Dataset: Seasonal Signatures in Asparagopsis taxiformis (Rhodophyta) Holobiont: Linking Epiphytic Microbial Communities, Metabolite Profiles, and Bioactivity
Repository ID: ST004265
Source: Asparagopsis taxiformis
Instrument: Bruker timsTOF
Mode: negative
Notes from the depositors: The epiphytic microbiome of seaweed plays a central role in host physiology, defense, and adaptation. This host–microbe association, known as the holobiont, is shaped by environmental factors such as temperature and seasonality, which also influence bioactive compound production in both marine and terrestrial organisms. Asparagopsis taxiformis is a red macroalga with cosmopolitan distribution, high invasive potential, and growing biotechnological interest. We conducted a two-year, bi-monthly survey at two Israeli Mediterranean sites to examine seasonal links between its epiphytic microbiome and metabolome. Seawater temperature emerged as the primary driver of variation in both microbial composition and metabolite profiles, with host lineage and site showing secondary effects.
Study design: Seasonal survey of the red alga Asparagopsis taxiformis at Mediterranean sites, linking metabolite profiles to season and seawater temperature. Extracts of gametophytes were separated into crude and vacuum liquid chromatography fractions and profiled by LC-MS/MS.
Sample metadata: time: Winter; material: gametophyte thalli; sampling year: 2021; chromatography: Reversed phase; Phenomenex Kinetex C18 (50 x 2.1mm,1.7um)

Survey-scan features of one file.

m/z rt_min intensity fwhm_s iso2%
201.991 0.43 1.4e4 5 -
199.993 0.43 1.3e4 5 -
247.979 0.46 3.8e4 5 -
286.731 0.46 1.6e4 6 -
284.733 0.46 1.4e4 6 -
226.831 0.46 6.7e3 17 -
160.843 0.46 6.3e3 6 -
126.905 0.49 1.3e6 8 -
141.017 0.49 1.7e5 7 -
182.825 0.49 1.6e5 8 -
276.799 0.49 1.5e5 7 -
228.813 0.49 1.1e5 7 -
138.875 0.49 1.0e5 7 -
230.811 0.49 1.0e5 7 -
180.827 0.49 8.3e4 8 -
184.823 0.49 8.3e4 8 -
136.877 0.49 7.7e4 7 -
163.896 0.49 4.8e4 7 -
211.883 0.49 4.5e4 7 -
165.894 0.49 4.4e4 7 -
160.922 0.49 4.2e4 7 -
162.920 0.49 3.9e4 7 -
116.972 0.49 3.7e4 7 -
184.864 0.49 3.1e4 6 -
140.872 0.49 2.5e4 7 -
110.976 0.49 1.6e4 7 -
119.947 0.49 1.4e4 6 -
206.910 0.49 1.0e4 6 -
204.912 0.49 1.0e4 6 -
186.861 0.49 9.3e3 6 -
146.966 0.49 8.3e3 6 -
124.991 0.49 3.4e3 8 -
172.843 0.52 3.7e5 7 -
174.841 0.52 1.8e5 7 -
170.845 0.52 1.8e5 7 -
216.833 0.52 6.8e4 7 -
218.831 0.52 5.7e4 7 -
380.714 0.52 3.6e4 8 -
214.835 0.52 3.5e4 7 -
442.678 0.52 2.5e4 7 -
378.967 0.52 2.4e4 6 -
214.012 0.52 2.3e4 5 -
380.965 0.52 2.2e4 6 -
220.829 0.52 2.2e4 5 -
228.028 0.52 2.1e4 5 -
440.680 0.52 1.6e4 7 -
444.676 0.52 1.6e4 7 -
362.752 0.52 1.5e4 7 -
360.754 0.52 1.4e4 7 -
118.911 0.52 1.2e4 9 -
120.909 0.52 1.1e4 9 -
404.780 0.52 1.0e4 5 -
246.981 0.52 8.3e3 7 -
121.030 0.52 8.1e3 5 -
103.004 0.52 7.5e3 7 -
187.006 0.52 6.6e3 5 -
253.093 0.52 6.5e3 8 -
227.020 0.52 5.4e3 6 -
181.009 0.52 4.9e3 8 -
358.756 0.52 4.8e3 5 -
204.971 0.52 4.7e3 6 -
282.834 0.52 4.1e3 6 -
284.832 0.52 4.1e3 7 -
238.885 0.52 3.3e3 6 -
226.874 0.52 3.0e3 7 -
222.818 0.52 3.0e3 7 -
246.898 0.55 5.4e3 9 -
206.950 0.55 4.7e3 35 -
180.926 0.55 3.6e3 9 -
286.891 0.55 3.2e3 13 -
188.905 0.57 9.8e3 13 -
140.919 0.57 5.9e3 9 -
142.917 0.57 5.4e3 11 -
164.899 0.66 2.8e3 16 -
400.868 0.71 4.2e3 17 -
294.904 0.71 3.9e3 25 -
334.896 0.73 5.1e3 20 -
228.932 0.80 5.2e3 28 -
388.852 0.81 4.0e3 34 -
384.857 0.83 4.4e3 25 -
386.854 0.86 7.9e3 23 -
176.936 0.98 4.3e3 182 -
201.026 1.26 6.8e3 59 -
217.003 1.72 7.8e3 128 -
194.906 4.19 4.1e3 219 -
420.188 4.28 3.7e3 6 -
222.915 4.33 4.3e3 289 -
103.004 4.33 3.8e3 22 -
342.905 4.47 6.1e3 11 -
340.908 4.47 4.5e3 13 -
227.020 4.57 2.0e4 12 -
386.855 4.59 5.0e4 13 49
384.857 4.59 2.6e4 13 -
242.177 4.81 3.8e3 11 -
394.851 4.87 3.5e3 118 -
253.145 4.87 3.0e3 8 -
328.880 4.88 3.4e3 199 -
236.097 4.97 3.9e3 8 -
533.224 5.04 6.6e3 7 -
144.976 5.07 4.8e3 52 -
474.768 5.09 3.5e3 8 -
472.770 5.11 3.9e3 8 -
492.797 5.14 3.4e3 6 -
494.795 5.14 3.1e3 7 -
261.060 5.21 4.0e3 31 -
239.078 5.29 2.0e4 31 9
221.067 5.31 4.1e3 31 -
440.182 5.41 8.3e3 9 -
418.200 5.43 1.4e5 9 4
480.175 5.43 3.7e3 9 -
157.124 5.45 1.3e4 9 -
293.176 5.49 1.3e5 6 2
236.105 5.49 4.3e4 6 -
221.155 5.49 2.5e4 6 -
220.147 5.49 1.2e4 7 -
315.158 5.49 8.9e3 7 -
461.115 5.49 4.4e3 6 -
355.150 5.49 4.3e3 10 -
527.087 5.49 2.9e3 5 -
309.171 5.55 3.1e3 13 -
705.297 5.58 3.1e3 7 -
271.101 5.74 1.6e4 8 -
243.160 5.78 3.1e3 8 -
219.139 5.82 9.5e4 7 -
334.897 5.87 1.6e4 114 -
100.986 5.87 5.1e3 139 -
350.871 5.93 4.0e3 70 -
400.868 5.99 1.4e4 69 -
335.223 6.03 6.8e3 16 -
440.861 6.05 6.1e3 69 -
362.753 6.05 5.0e3 6 -
360.754 6.05 3.8e3 6 -
506.832 6.06 3.9e3 69 -
171.139 6.08 5.7e3 6 -
270.208 6.10 5.2e3 10 -
209.155 6.11 4.2e3 9 -
204.913 6.15 4.1e3 145 -
206.950 6.18 1.1e4 153 -
244.906 6.18 3.5e3 120 -
206.155 6.24 5.2e3 7 -
313.158 6.26 2.2e4 11 -
277.145 6.26 4.9e3 6 -
235.122 6.28 3.3e4 6 -
221.155 6.28 2.1e4 6 -
292.192 6.28 1.2e4 7 -
162.960 6.28 3.7e3 144 -
352.213 6.28 3.6e3 6 -
416.842 6.28 3.5e3 69 -
420.105 6.28 2.9e3 5 -
294.904 6.32 1.3e4 116 -
228.932 6.36 1.7e4 149 -
310.878 6.36 3.9e3 99 -
312.915 6.37 7.1e3 116 -
315.255 6.41 7.8e3 7 -
309.208 6.42 4.2e3 11 -
140.978 6.44 3.9e3 148 -
188.940 6.46 3.0e4 150 -
122.968 6.46 9.6e3 152 -
276.800 6.48 1.1e4 12 -
277.185 6.51 1.3e4 11 -
388.687 6.59 4.1e3 6 -
126.922 6.62 2.1e4 7 -
124.925 6.62 2.1e4 7 -
138.940 6.62 1.7e4 7 -
140.938 6.62 1.7e4 7 -
432.694 6.62 7.2e3 7 -
446.710 6.62 6.7e3 7 -
386.688 6.62 5.9e3 7 -
384.691 6.62 4.6e3 7 -
430.696 6.62 4.6e3 7 -
434.692 6.62 4.3e3 7 -
444.712 6.62 4.0e3 6 -
513.078 6.62 3.7e3 18 -
297.153 6.64 7.8e4 11 5
445.187 6.64 6.6e4 7 -
265.109 6.64 1.6e4 8 -
771.339 6.64 1.5e4 8 -
145.051 6.64 1.1e4 8 -
425.158 6.64 9.1e3 6 -
431.171 6.64 5.5e3 7 -
371.073 6.64 5.2e3 6 -
115.040 6.64 4.9e3 8 -
443.111 6.64 4.8e3 11 -
589.032 6.64 4.8e3 8 -
337.146 6.64 4.4e3 12 -
385.166 6.64 4.1e3 15 -
265.148 6.67 2.0e5 7 5
305.141 6.69 7.2e3 7 -
411.105 6.69 5.6e3 7 -
238.754 6.69 5.3e3 8 -
240.752 6.69 4.8e3 6 -
517.070 6.69 2.9e3 5 -
279.164 6.73 8.7e3 20 -
291.200 6.77 9.3e3 9 -
295.228 6.77 8.0e3 8 -
271.228 6.84 3.8e3 5 -
594.964 6.86 4.6e3 5 -
433.164 6.88 5.4e3 11 -
629.062 6.88 4.5e3 11 -
311.169 6.91 2.8e5 9 4
351.161 6.91 2.1e4 9 -
457.126 6.91 1.6e4 9 -
435.143 6.91 1.0e4 9 -
523.097 6.91 7.9e3 9 -
563.090 6.91 6.4e3 11 -
369.172 6.91 5.4e3 9 -
645.327 6.91 5.1e3 5 -
393.172 6.91 3.9e3 9 -
417.133 6.91 2.9e3 8 -
247.033 6.93 2.6e4 5 -
309.174 6.95 1.3e5 7 -
293.212 6.95 1.8e4 9 -
349.167 6.95 6.5e3 7 -
455.131 6.95 5.2e3 7 -
317.212 6.95 5.1e3 8 -
305.216 7.02 6.4e3 9 -
274.181 7.02 4.8e3 5 -
199.170 7.06 3.7e5 6 1
353.201 7.08 6.4e4 6 6
341.025 7.08 1.3e4 6 -
343.023 7.08 9.0e3 6 -
393.193 7.08 4.9e3 6 -
297.244 7.11 3.0e4 9 -
595.053 7.11 4.0e3 8 -
325.184 7.14 2.2e5 10 5
467.106 7.14 2.8e4 8 -
445.125 7.14 1.7e4 6 -
489.089 7.14 7.8e3 8 -
210.887 7.14 7.0e3 8 -
545.050 7.14 7.0e3 8 -
573.070 7.14 6.2e3 8 -
470.725 7.14 6.1e3 6 -
673.357 7.14 4.3e3 6 -
603.047 7.14 3.1e3 7 -
184.863 7.14 3.0e3 10 -
397.226 7.16 2.7e4 6 -
365.176 7.16 1.6e4 11 -
471.141 7.16 8.6e3 13 -
449.159 7.16 7.0e3 11 -
537.112 7.16 3.7e3 15 -
383.187 7.16 3.6e3 13 -
407.187 7.16 3.4e3 10 -
447.179 7.16 3.3e3 13 -
714.928 7.19 6.8e3 7 -
293.179 7.21 9.7e4 5 5
441.253 7.21 1.3e4 7 -
333.171 7.21 5.5e3 7 -
328.880 7.21 4.9e3 7 -
326.883 7.21 3.5e3 5 -
439.136 7.21 3.0e3 5 -
577.105 7.21 2.9e3 17 -
421.226 7.23 9.5e3 7 -
485.279 7.25 7.2e3 6 -
529.305 7.29 4.8e3 5 -
295.228 7.31 7.5e4 8 -
334.896 7.31 7.7e3 18 -
400.868 7.31 5.7e3 14 -
319.229 7.31 5.5e3 10 -
335.222 7.31 3.6e3 24 -
313.239 7.31 3.5e3 10 -
339.200 7.40 1.8e5 7 5
379.192 7.40 1.6e4 7 -
485.156 7.40 1.0e4 7 -
463.174 7.40 6.9e3 7 -
397.203 7.40 4.8e3 7 -
461.196 7.40 4.5e3 7 -
299.259 7.40 4.4e3 11 -
551.128 7.40 4.3e3 12 -
591.121 7.40 4.1e3 9 -
421.203 7.40 4.1e3 6 -
225.186 7.42 9.9e3 9 -
337.206 7.48 5.3e4 7 -
447.140 7.48 8.4e3 5 -
606.998 7.51 2.5e4 10 35
469.122 7.51 2.0e4 8 -
628.980 7.51 7.8e3 12 -
210.888 7.51 6.3e3 8 -
706.923 7.51 5.9e3 10 41
491.104 7.51 5.8e3 6 -
575.087 7.51 5.4e3 6 -
288.779 7.51 5.3e3 11 -
184.864 7.51 4.6e3 9 -
547.066 7.51 4.4e3 5 -
642.975 7.51 3.8e3 10 -
734.910 7.51 3.5e3 10 -
650.962 7.51 3.3e3 11 -
688.923 7.51 3.1e3 10 -
644.972 7.51 2.8e3 9 -
377.198 7.51 2.8e3 5 -
276.799 7.53 2.3e4 12 -
213.186 7.55 9.4e3 7 -
325.202 7.56 4.4e3 7 -
249.186 7.56 2.8e3 4 -
716.944 7.58 4.8e3 7 -
381.232 7.62 3.2e4 6 -
473.283 7.64 2.2e4 5 -
285.044 7.66 8.0e3 9 -
417.211 7.66 3.3e3 9 -
400.868 7.68 5.0e3 35 -
345.247 7.68 3.4e3 6 -
425.258 7.70 1.7e4 6 -
267.233 7.70 3.0e3 6 -
297.244 7.72 4.2e4 7 -
321.211 7.72 1.3e4 6 -
469.284 7.74 7.8e3 6 -
251.202 7.74 3.5e3 7 -
768.871 7.77 9.9e3 7 72
299.202 7.78 4.3e4 6 -
288.779 7.78 5.4e3 14 -
513.310 7.78 3.4e3 4 -
263.166 7.82 3.0e3 4 -
233.155 7.88 2.2e4 6 -
609.014 7.88 7.8e3 10 35
630.996 7.88 4.0e3 9 -
239.202 7.90 1.3e4 8 -
339.218 7.92 3.3e3 6 -
323.259 7.97 3.8e3 10 -
255.233 7.99 5.5e4 10 -
227.202 8.01 6.9e5 6 1
301.218 8.01 7.5e3 6 -
365.237 8.01 6.1e3 5 -
351.780 8.04 2.9e3 6 -
277.218 8.06 5.2e4 6 -
347.060 8.10 2.0e4 6 -
425.107 8.10 6.2e3 6 -
247.170 8.10 4.5e3 5 -
250.145 8.12 1.9e4 6 -
489.270 8.14 2.8e3 63 -
269.285 8.21 5.1e3 5 -
666.059 8.22 5.6e3 5 -
329.212 8.26 5.4e3 5 -
205.160 8.28 1.9e5 6 1
639.024 8.28 7.6e3 7 -
327.233 8.28 4.7e3 5 -
641.022 8.28 3.0e3 6 -
253.217 8.36 2.4e5 11 -
436.822 8.42 1.0e4 6 -
440.817 8.42 7.1e3 6 -
229.160 8.44 2.1e4 6 -
438.819 8.44 1.5e4 6 -
281.249 8.44 1.0e4 11 -
303.233 8.47 1.4e4 6 -
431.689 8.47 8.5e3 6 -
429.691 8.47 6.2e3 6 -
433.687 8.47 5.6e3 5 -
241.218 8.51 2.2e5 6 -
429.247 8.51 5.2e3 75 -
800.898 8.51 2.8e3 15 -
371.052 8.53 7.1e3 5 -
471.333 8.53 2.9e3 5 -
301.217 8.55 3.1e4 13 -
353.306 8.55 2.3e4 6 -
279.233 8.57 1.6e6 6 2
347.221 8.57 5.3e3 6 -
609.529 8.57 5.1e3 5 -
361.237 8.57 4.1e3 6 -
585.438 8.57 4.0e3 5 -
610.532 8.57 3.4e3 5 -
397.203 8.57 2.9e3 5 -
291.197 8.59 8.5e3 6 -
433.332 8.61 7.4e3 5 -
373.067 8.64 7.7e4 8 -
329.212 8.64 1.0e4 5 -
641.040 8.64 4.2e3 5 -
329.249 8.68 6.2e3 6 -
484.306 8.70 5.3e3 5 -
439.306 8.70 4.6e3 5 -
465.308 8.72 5.9e3 7 -
367.285 8.72 3.3e3 9 -
305.198 8.74 4.4e4 32 10
352.322 8.78 2.4e4 5 -
412.343 8.78 1.3e4 5 -
334.312 8.78 5.1e3 7 -
398.328 8.78 3.4e3 5 -
267.233 8.80 5.3e4 12 -
351.291 8.80 1.3e4 7 -
534.303 8.83 4.8e3 5 -
341.270 8.83 3.6e3 7 -
884.546 8.83 3.6e3 17 -
428.338 8.85 4.3e3 8 -
413.291 8.85 4.0e3 9 -
305.249 8.87 1.5e4 6 -
523.364 8.87 6.3e3 6 -
233.191 8.87 5.9e3 5 -
350.307 8.87 5.3e3 9 -
467.231 8.87 4.0e3 85 -
691.286 8.91 5.9e3 35 -
255.233 8.98 9.4e6 7 2
585.528 8.98 4.6e4 8 11
533.455 8.98 2.8e4 5 -
295.226 8.98 1.9e4 8 -
663.506 8.98 1.2e4 7 -
323.221 8.98 1.1e4 10 -
337.236 8.98 1.0e4 8 -
255.571 8.98 7.7e3 5 -
313.192 8.98 7.2e3 7 -
764.921 8.98 5.9e3 9 -
561.438 8.98 5.5e3 5 -
355.057 8.98 4.9e3 24 -
728.945 8.98 4.4e3 7 -
